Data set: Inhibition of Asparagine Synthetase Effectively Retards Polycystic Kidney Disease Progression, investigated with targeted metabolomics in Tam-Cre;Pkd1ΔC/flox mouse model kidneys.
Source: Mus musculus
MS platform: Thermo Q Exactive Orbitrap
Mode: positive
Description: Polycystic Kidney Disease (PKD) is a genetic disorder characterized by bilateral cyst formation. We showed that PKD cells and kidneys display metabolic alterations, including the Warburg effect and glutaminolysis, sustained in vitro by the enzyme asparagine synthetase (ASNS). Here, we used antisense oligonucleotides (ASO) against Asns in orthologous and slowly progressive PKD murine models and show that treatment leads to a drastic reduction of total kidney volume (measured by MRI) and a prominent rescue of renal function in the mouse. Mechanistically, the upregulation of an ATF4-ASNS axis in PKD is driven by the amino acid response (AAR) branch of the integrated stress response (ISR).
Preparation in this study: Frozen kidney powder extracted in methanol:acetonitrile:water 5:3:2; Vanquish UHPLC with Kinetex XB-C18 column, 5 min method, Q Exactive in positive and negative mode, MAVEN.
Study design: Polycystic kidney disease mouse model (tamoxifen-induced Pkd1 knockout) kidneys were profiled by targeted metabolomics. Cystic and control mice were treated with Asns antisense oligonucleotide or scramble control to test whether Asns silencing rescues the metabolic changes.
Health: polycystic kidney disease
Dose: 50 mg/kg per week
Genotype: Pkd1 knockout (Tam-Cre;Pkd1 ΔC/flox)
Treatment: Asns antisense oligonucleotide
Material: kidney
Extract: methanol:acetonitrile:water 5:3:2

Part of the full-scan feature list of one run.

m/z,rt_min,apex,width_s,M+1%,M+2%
806.531,2.05,1.0e5,5,-,-
87.055,2.05,9.3e4,3,-,-
782.523,2.05,7.8e4,8,-,-
195.138,2.05,6.9e4,4,-,-
302.305,2.05,1.1e6,1,13,-
299.110,2.05,9.5e5,2,12,-
353.230,2.05,6.1e5,1,19,-
277.128,2.05,5.8e5,2,-,-
650.439,2.05,3.3e5,4,40,-
112.520,2.05,3.0e5,2,-,-
427.267,2.05,2.4e5,1,-,-
87.064,2.05,2.4e5,14,-,-
387.274,2.05,2.4e5,1,-,-
464.337,2.05,2.3e5,1,-,-
811.605,2.05,2.2e5,13,-,-
743.542,2.05,1.8e5,10,-,-
84.398,2.05,1.7e5,15,-,-
203.091,2.05,1.5e5,2,-,-
322.186,2.05,1.4e5,1,-,-
157.050,2.05,1.3e5,1,-,-
209.013,2.05,1.2e5,12,-,-
214.601,2.05,9.6e4,1,-,-
277.216,2.05,8.7e4,2,-,-
235.114,2.05,8.6e4,1,-,-
109.524,2.05,8.6e4,2,-,-
806.618,2.05,8.5e4,2,-,-
184.002,2.05,8.1e4,10,-,-
430.250,2.05,7.9e4,6,-,-
74.096,2.06,9.8e5,4,-,-
405.285,2.06,5.1e5,1,-,-
258.279,2.06,4.6e5,1,-,-
347.222,2.06,3.6e5,1,-,-
745.594,2.06,1.8e5,13,-,-
84.510,2.06,1.5e5,2,-,-
745.559,2.06,1.3e5,16,-,-
356.262,2.06,1.0e5,1,-,-
268.264,2.06,8.8e4,3,-,-
706.594,2.06,7.3e4,3,-,-
421.265,2.06,7.0e4,2,-,-
90.957,2.06,6.3e4,13,-,-
719.570,2.06,5.6e5,11,41,-
814.573,2.06,4.7e5,16,-,-
84.286,2.06,4.0e5,15,-,-
736.576,2.06,4.0e5,13,-,-
815.701,2.06,2.0e5,12,-,-
81.619,2.06,1.7e5,15,-,-
330.675,2.06,1.4e5,3,-,-
90.009,2.06,1.4e5,3,-,-
814.631,2.06,7.8e4,13,-,-
809.589,2.07,1.4e6,15,31,-
790.575,2.07,1.2e6,11,-,-
310.162,2.07,4.2e5,3,19,-
213.142,2.07,2.0e5,11,-,-
336.278,2.07,1.7e5,9,40,-
199.169,2.07,1.1e5,2,-,-
419.756,2.07,1.1e5,1,-,-
721.594,2.07,1.1e5,13,-,-
796.585,2.07,1.0e5,13,-,-
320.167,2.07,1.0e5,2,-,-
103.087,2.07,9.6e4,3,-,-
406.338,2.07,9.2e4,7,-,-
89.955,2.07,6.2e4,5,-,-
87.842,2.07,6.1e4,5,-,-
546.353,2.07,7.6e5,3,24,-
214.253,2.07,6.9e5,2,22,-
317.660,2.07,3.8e5,2,40,-
318.658,2.07,1.8e5,2,-,-
211.133,2.07,1.8e5,2,-,-
290.284,2.07,1.7e5,1,-,-
497.362,2.07,1.4e5,2,-,-
778.575,2.07,1.2e5,11,-,-
341.262,2.07,8.3e4,4,-,-
726.536,2.07,7.2e4,5,-,-
283.263,2.07,6.9e4,1,-,-
131.093,2.07,6.5e4,1,-,-
732.554,2.07,9.3e5,17,-,-
523.300,2.07,6.7e5,2,49,-
316.660,2.07,6.5e5,2,42,-
446.327,2.07,4.7e5,1,-,-
306.152,2.07,4.6e5,2,34,-
124.086,2.07,3.4e5,2,-,-
537.315,2.07,3.2e5,2,49,-
785.653,2.07,2.7e5,13,61,-
295.149,2.07,1.9e5,2,61,-
149.023,2.07,1.4e5,1,-,-
763.602,2.07,1.3e5,14,-,-
678.916,2.07,1.3e5,2,91,-
155.107,2.07,1.3e5,4,-,-
223.097,2.07,1.2e5,1,-,-
361.201,2.07,8.7e4,1,-,-
666.916,2.07,8.4e4,2,122,-
840.589,2.07,7.3e4,8,-,-
718.539,2.07,7.1e4,12,-,-
794.597,2.08,1.3e6,14,-,-
270.316,2.08,5.1e5,1,-,-
88.066,2.08,5.0e5,8,-,-
746.607,2.08,4.4e5,13,50,-
716.523,2.08,2.7e5,14,42,-
836.615,2.08,2.4e5,11,69,-
676.419,2.08,2.4e5,2,53,-
744.556,2.08,2.2e5,16,-,-
275.633,2.08,1.7e5,2,-,-
310.664,2.08,1.5e5,3,-,-
84.510,2.08,1.5e5,4,-,-
298.144,2.08,1.5e5,2,-,-
87.177,2.08,1.3e5,10,-,-
534.296,2.08,1.3e5,2,-,-
340.357,2.08,1.1e5,2,-,-
307.150,2.08,1.0e5,2,-,-
814.688,2.08,9.7e4,12,-,-
479.333,2.08,8.9e4,2,-,-
155.143,2.08,8.1e4,5,-,-
672.425,2.08,6.6e4,2,-,-
483.352,2.08,6.6e4,2,-,-
182.962,2.08,6.2e4,4,-,-
340.258,2.08,5.7e4,2,-,-
818.606,2.08,1.5e6,14,54,19
422.327,2.08,1.2e6,1,28,-
202.078,2.08,9.6e5,59,-,-
89.619,2.08,8.6e5,6,-,-
791.578,2.08,6.9e5,11,-,-
86.953,2.08,5.4e5,9,-,-
833.589,2.08,5.2e5,18,-,-
789.621,2.08,3.5e5,13,30,-
812.618,2.08,2.9e5,14,45,-
143.143,2.08,2.8e5,1,-,-
136.022,2.08,2.5e5,2,-,-
88.178,2.08,2.2e5,11,-,-
707.542,2.08,2.2e5,11,-,-
466.353,2.08,1.7e5,1,-,-
99.014,2.08,1.6e5,2,-,-
373.274,2.08,1.6e5,1,-,-
706.583,2.08,1.5e5,4,-,-
540.366,2.08,1.4e5,1,-,-
269.211,2.08,1.3e5,7,-,-
816.704,2.08,1.2e5,4,-,-
718.575,2.08,1.2e5,7,-,-
796.622,2.08,1.2e5,9,-,-
161.154,2.08,1.1e5,1,-,-
505.334,2.08,1.0e5,1,-,-
572.371,2.08,9.9e4,1,-,-
737.579,2.08,9.8e4,12,-,-
297.242,2.08,9.2e4,11,-,-
779.578,2.08,8.4e4,5,-,-
355.278,2.08,8.0e4,3,-,-
316.161,2.08,7.9e4,2,-,-
69.070,2.09,8.8e5,1,-,-
766.575,2.09,3.9e5,15,-,-
180.138,2.09,2.6e5,4,-,-
374.326,2.09,2.0e5,1,-,-
500.379,2.09,1.4e5,2,-,-
272.222,2.09,1.4e5,1,-,-
105.091,2.09,1.3e5,1,-,-
397.333,2.09,1.2e5,3,-,-
193.159,2.09,1.1e5,2,-,-
299.183,2.09,6.7e4,1,-,-
482.324,2.09,1.5e6,2,24,-
764.523,2.09,1.5e6,14,-,-
250.178,2.09,3.8e5,2,-,-
812.672,2.09,2.5e5,12,-,-
720.591,2.09,2.3e5,13,-,-
112.520,2.09,1.9e5,3,-,-
184.073,2.09,1.8e5,11,-,-
749.531,2.09,1.7e5,13,-,-
678.414,2.09,1.4e5,2,-,-
211.169,2.09,1.2e5,3,-,-
175.148,2.09,1.1e5,2,-,-
152.071,2.09,9.8e4,1,-,-
768.588,2.09,9.3e4,9,-,-
157.122,2.09,8.9e4,4,-,-
84.621,2.09,6.8e4,13,-,-
797.589,2.09,6.7e4,6,-,-
240.269,2.10,6.5e5,2,17,-
352.291,2.10,5.2e5,11,-,-
817.594,2.10,2.1e5,12,-,-
776.560,2.10,1.9e5,21,-,-
338.261,2.10,1.6e5,4,-,-
284.295,2.10,1.2e5,2,-,-
838.631,2.10,8.6e4,14,-,-
767.541,2.10,8.3e4,7,-,-
213.146,2.10,1.2e6,2,11,-
272.258,2.10,9.3e5,1,14,-
191.164,2.10,5.8e5,1,-,-
255.159,2.10,3.3e5,1,-,-
302.284,2.10,2.2e5,2,-,-
121.064,2.10,8.8e4,1,-,-
378.242,2.10,8.1e4,3,-,-
731.541,2.10,7.4e4,8,-,-
139.112,2.10,7.3e4,3,-,-
223.064,2.11,6.7e5,2,-,-
328.137,2.11,6.6e5,2,33,-
404.207,2.11,5.8e5,2,-,-
582.377,2.11,5.0e5,2,37,-
409.162,2.11,3.6e5,1,-,-
795.601,2.11,2.8e5,13,-,-
622.408,2.11,2.7e5,3,36,-
99.014,2.11,1.9e5,3,-,-
221.074,2.11,1.5e5,1,-,-
267.123,2.11,1.2e5,1,-,-
806.617,2.11,1.1e5,5,-,-
